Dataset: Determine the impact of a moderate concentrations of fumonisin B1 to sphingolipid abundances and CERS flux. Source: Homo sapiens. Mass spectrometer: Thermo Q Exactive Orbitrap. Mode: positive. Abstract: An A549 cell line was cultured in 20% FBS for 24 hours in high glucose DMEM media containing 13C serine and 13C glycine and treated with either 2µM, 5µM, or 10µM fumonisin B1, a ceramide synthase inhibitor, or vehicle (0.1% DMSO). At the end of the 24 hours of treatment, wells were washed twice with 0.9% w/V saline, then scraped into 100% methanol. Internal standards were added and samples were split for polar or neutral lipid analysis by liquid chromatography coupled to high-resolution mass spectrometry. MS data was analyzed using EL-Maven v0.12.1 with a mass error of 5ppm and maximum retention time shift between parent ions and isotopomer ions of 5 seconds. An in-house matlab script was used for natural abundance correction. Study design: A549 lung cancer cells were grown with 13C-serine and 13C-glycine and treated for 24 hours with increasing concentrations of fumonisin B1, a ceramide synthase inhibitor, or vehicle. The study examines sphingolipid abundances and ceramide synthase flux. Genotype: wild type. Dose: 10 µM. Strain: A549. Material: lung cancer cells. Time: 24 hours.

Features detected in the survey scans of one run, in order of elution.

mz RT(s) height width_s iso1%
693.629 824 9.5e5 6 49
1501.413 824 6.0e5 13 -
829.689 824 2.8e5 15 -
906.696 824 2.7e5 7 -
1331.315 824 2.3e5 4 -
618.646 824 1.7e5 6 -
662.618 824 1.5e5 14 -
631.622 824 1.0e6 5 -
676.649 824 9.7e5 5 -
1145.350 824 2.6e5 4 67
840.648 824 2.5e5 9 -
820.670 824 2.4e5 7 -
1144.349 824 1.9e5 5 -
747.574 824 1.6e5 6 -
650.636 825 1.9e6 5 50
630.619 825 1.5e6 6 -
672.618 825 1.1e6 6 45
648.629 825 9.3e5 6 -
649.633 825 7.7e5 5 -
670.611 825 6.2e5 5 60
858.761 825 3.6e5 23 -
1060.640 825 2.8e5 12 89
1327.282 825 2.4e5 4 85
746.570 825 1.5e5 20 -
1024.834 825 4.2e5 17 82
846.672 825 2.3e5 3 -
907.699 825 1.8e5 7 -
661.614 826 3.2e5 16 -
1274.195 826 2.7e5 5 82
824.615 826 2.7e5 8 60
773.701 826 2.9e5 22 42
1028.866 826 2.4e5 34 -
847.676 826 2.2e5 8 -
810.638 826 2.1e5 10 -
679.431 826 1.9e5 5 -
802.633 827 9.8e5 7 60
719.654 827 4.8e5 17 37
341.305 827 1.1e6 5 25
619.616 827 1.1e6 11 -
537.572 827 8.9e5 4 31
313.274 827 6.7e5 7 23
988.928 827 6.1e5 60 -
635.502 827 3.1e5 5 46
911.790 827 2.0e5 18 -
814.713 827 1.9e5 6 -
826.621 827 1.8e5 8 -
836.771 828 1.4e6 21 56
624.571 828 8.6e5 10 46
879.742 828 7.3e5 46 62
857.758 828 5.7e5 19 -
772.698 828 5.0e5 18 -
960.897 828 4.4e5 51 -
723.606 828 3.0e5 12 60
910.823 828 1.8e5 36 65
853.689 828 6.7e5 8 29
873.732 828 1.5e5 13 -
866.662 829 1.1e6 12 46
620.619 829 5.2e5 9 26
989.932 829 3.8e5 61 -
718.650 829 8.6e5 16 -
874.668 829 2.0e5 6 61
855.813 829 1.9e5 29 -
470.436 829 1.6e5 4 -
581.552 830 1.6e5 6 -
852.685 830 1.2e6 8 -
893.743 830 4.5e5 29 38
687.629 830 2.2e5 8 -
780.709 830 1.9e5 16 -
828.649 831 1.0e6 7 52
910.787 831 3.1e5 17 -
563.541 831 2.6e5 9 -
1367.901 831 1.8e5 8 92
1362.946 832 3.2e5 8 86
852.637 832 1.8e5 7 -
892.740 832 6.9e5 30 -
1517.425 832 6.9e5 5 116
1516.424 832 4.5e5 6 -
850.631 832 2.4e5 8 -
690.604 832 1.7e5 9 53
822.675 833 1.1e6 8 66
850.703 833 1.6e5 6 -
367.321 834 1.7e5 6 -
828.720 835 1.6e5 6 -
826.715 835 1.5e5 6 -
947.287 835 2.2e5 5 78
892.678 836 1.3e6 10 59
339.290 836 4.1e5 7 -
624.630 836 1.9e5 6 57
661.518 837 2.9e5 7 37
522.562 838 2.6e5 7 39
841.704 839 8.4e5 6 42
874.632 839 1.5e5 6 69
943.760 839 2.9e5 13 -
852.650 840 6.9e5 6 54
876.638 840 1.6e5 5 -
945.713 841 2.2e5 7 -
780.782 841 1.5e5 10 61
648.630 841 9.4e5 5 -
649.633 841 7.4e5 5 -
942.756 841 4.8e5 14 -
